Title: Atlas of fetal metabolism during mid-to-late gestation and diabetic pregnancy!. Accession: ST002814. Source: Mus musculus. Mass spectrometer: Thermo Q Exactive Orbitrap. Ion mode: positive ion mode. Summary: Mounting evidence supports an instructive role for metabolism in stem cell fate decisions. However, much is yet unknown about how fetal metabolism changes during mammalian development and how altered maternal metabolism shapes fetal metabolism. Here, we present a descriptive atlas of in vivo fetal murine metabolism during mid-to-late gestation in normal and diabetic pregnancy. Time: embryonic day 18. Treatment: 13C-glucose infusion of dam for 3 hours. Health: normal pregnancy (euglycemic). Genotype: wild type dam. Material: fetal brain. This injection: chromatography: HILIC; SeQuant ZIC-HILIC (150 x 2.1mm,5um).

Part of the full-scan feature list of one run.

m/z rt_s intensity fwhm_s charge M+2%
201.237 144 2.3e4 22 - -
146.165 144 1.8e4 49 - -
144.065 147 9.5e4 59 - -
296.098 147 3.9e4 29 - -
132.102 147 3.9e4 45 - -
90.055 147 2.3e4 29 - -
198.112 147 2.2e4 155 - -
193.072 147 2.0e4 29 - -
231.143 147 1.7e4 146 - -
216.066 147 1.7e4 72 - -
243.097 150 5.6e4 29 - -
161.092 150 4.9e4 39 - -
476.166 150 3.7e4 25 - -
265.079 150 3.3e4 32 - -
154.097 150 2.5e4 29 - -
203.183 150 2.3e4 58 - -
213.159 150 1.9e4 196 - -
160.097 153 1.1e5 62 - -
234.133 153 9.5e4 69 - -
150.058 153 7.7e4 35 - -
127.050 153 6.0e4 35 - -
159.113 153 5.9e4 183 - -
404.326 153 5.6e4 16 - -
120.066 153 5.0e4 116 - -
142.086 153 4.3e4 142 - -
177.066 153 3.0e4 19 - -
136.039 153 2.6e4 22 - -
124.097 153 2.5e4 59 - -
175.048 153 2.4e4 26 - -
99.056 153 1.4e4 62 - -
204.123 156 1.3e5 52 - -
144.982 156 1.3e5 133 - -
146.980 156 6.3e4 133 - -
123.092 156 6.2e4 19 - -
154.050 156 5.3e4 32 - -
213.094 156 5.1e4 35 - -
123.071 156 4.2e4 13 - -
102.055 156 4.1e4 32 - -
380.086 156 3.4e4 52 - -
170.092 156 3.3e4 39 - -
124.052 156 3.1e4 26 - -
304.299 156 3.0e4 46 - -
233.150 156 2.8e4 49 - -
189.113 156 2.8e4 174 - -
176.128 156 1.5e4 29 - -
330.202 156 1.3e4 78 - -
212.176 159 9.8e4 61 - -
174.022 159 3.2e4 38 - -
178.053 159 2.4e4 88 - -
210.079 163 1.7e5 43 1 -
176.037 163 5.1e4 42 - -
262.024 163 3.1e4 36 - -
123.020 163 2.9e4 22 - -
259.165 163 2.1e4 52 - -
153.045 163 1.7e4 29 - -
232.118 163 1.6e4 22 - -
153.016 163 1.3e4 29 - -
212.062 166 1.1e5 81 - -
309.326 166 7.2e4 56 1 -
147.076 166 6.5e4 36 - -
297.144 166 1.9e4 59 - -
212.033 166 1.6e4 75 - -
145.097 166 1.5e4 82 - -
205.126 166 1.4e4 29 - -
221.095 166 1.3e4 20 - -
212.139 169 2.2e4 40 - -
159.014 169 1.7e4 23 - -
280.129 169 1.3e4 40 - -
222.079 169 1.2e4 43 - -
271.074 172 3.7e4 40 - -
115.050 172 3.7e4 26 - -
233.092 172 3.5e4 40 - -
282.334 172 2.4e4 20 - -
118.122 172 1.3e4 36 - -
217.180 172 9.8e3 69 - -
148.133 176 5.3e4 33 - -
274.176 176 2.6e4 81 - -
232.114 176 1.7e4 36 - -
277.094 176 1.1e4 72 - -
178.986 176 9.7e3 24 - -
318.154 176 8.3e3 33 - -
168.065 179 1.8e5 34 1 -
286.103 179 7.6e4 40 - -
189.123 179 7.6e4 53 - -
150.055 179 3.5e4 33 - -
104.043 179 1.8e4 133 - -
109.032 179 1.5e4 20 - -
113.035 182 3.9e4 43 - -
462.151 182 3.0e4 30 - -
229.082 182 2.8e4 27 - -
170.081 182 1.4e4 56 - -
232.144 182 1.3e4 20 - -
279.133 182 1.3e4 46 - -
117.055 182 1.3e4 23 - -
212.174 186 7.2e4 14 - -
281.295 186 5.8e4 50 - -
236.167 186 3.3e4 43 - -
154.061 186 2.8e4 43 - -
377.145 186 2.5e4 46 - -
164.037 186 2.4e4 46 - -
